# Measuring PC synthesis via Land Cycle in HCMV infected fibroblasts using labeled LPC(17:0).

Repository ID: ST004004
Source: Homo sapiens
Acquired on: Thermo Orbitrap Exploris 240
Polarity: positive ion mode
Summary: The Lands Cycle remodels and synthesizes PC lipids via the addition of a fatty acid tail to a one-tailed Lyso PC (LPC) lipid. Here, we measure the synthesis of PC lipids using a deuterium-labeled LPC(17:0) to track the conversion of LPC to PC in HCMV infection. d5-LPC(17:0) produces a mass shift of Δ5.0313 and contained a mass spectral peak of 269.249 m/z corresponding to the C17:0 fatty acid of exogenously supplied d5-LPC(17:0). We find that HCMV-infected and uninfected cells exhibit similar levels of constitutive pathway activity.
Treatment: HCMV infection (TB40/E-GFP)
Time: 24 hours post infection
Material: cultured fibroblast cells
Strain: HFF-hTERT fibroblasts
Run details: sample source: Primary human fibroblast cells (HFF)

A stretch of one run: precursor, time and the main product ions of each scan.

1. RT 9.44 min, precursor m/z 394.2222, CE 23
61.8900 (I=54) 228.9629 (I=100) 268.9860 (I=52) 284.9178 (I=60)

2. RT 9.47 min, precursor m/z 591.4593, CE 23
121.0349 (I=1) 591.4587 (I=100)

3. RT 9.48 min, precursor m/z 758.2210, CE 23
149.0452 (I=14) 184.0733 (I=67) 221.0846 (I=19) 225.0431 (I=14) 239.0951 (I=19) 281.0510 (I=50) 295.1036 (I=7) 299.0616 (I=100) 341.0185 (I=18) 355.0698 (I=50) 359.0287 (I=44) 415.0368 (I=43) 429.0884 (I=94) 503.1062 (I=66)

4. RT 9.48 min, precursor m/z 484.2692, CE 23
61.9954 (I=5) 64.0267 (I=5) 107.9668 (I=7) 133.0862 (I=9) 133.1384 (I=5) 153.9141 (I=6) 228.9615 (I=7) 228.9732 (I=6) 378.3207 (I=5) 396.9352 (I=5) 399.1783 (I=9) 467.3576 (I=11) 484.2742 (I=100)

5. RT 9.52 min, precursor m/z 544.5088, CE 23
61.0628 (I=18) 63.9902 (I=18) 64.0399 (I=16) 93.0423 (I=17) 202.0780 (I=100)

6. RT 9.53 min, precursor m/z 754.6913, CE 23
102.1277 (I=100) 125.1140 (I=10) 142.9082 (I=13) 184.0736 (I=60) 228.9656 (I=37) 337.2928 (I=11) 521.1578 (I=11) 555.4795 (I=11) 613.5217 (I=16) 736.7194 (I=26) 754.6860 (I=16)

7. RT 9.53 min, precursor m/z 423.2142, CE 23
94.9210 (I=1) 97.8692 (I=1) 158.1343 (I=1) 160.9074 (I=1) 163.9952 (I=1) 228.9635 (I=2) 260.9556 (I=1) 423.2139 (I=100)

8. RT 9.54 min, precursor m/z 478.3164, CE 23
63.0511 (I=79) 90.9389 (I=82) 95.9300 (I=82) 98.9709 (I=88) 118.0195 (I=82) 166.9621 (I=82) 323.7400 (I=93) 470.9349 (I=100)

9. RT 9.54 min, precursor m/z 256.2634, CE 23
256.2633 (I=100)

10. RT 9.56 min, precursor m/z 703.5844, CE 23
184.0734 (I=2) 703.5834 (I=100)

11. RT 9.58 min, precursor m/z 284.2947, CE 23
284.2946 (I=100)

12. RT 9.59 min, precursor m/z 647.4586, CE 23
441.2923 (I=1) 647.4588 (I=100)
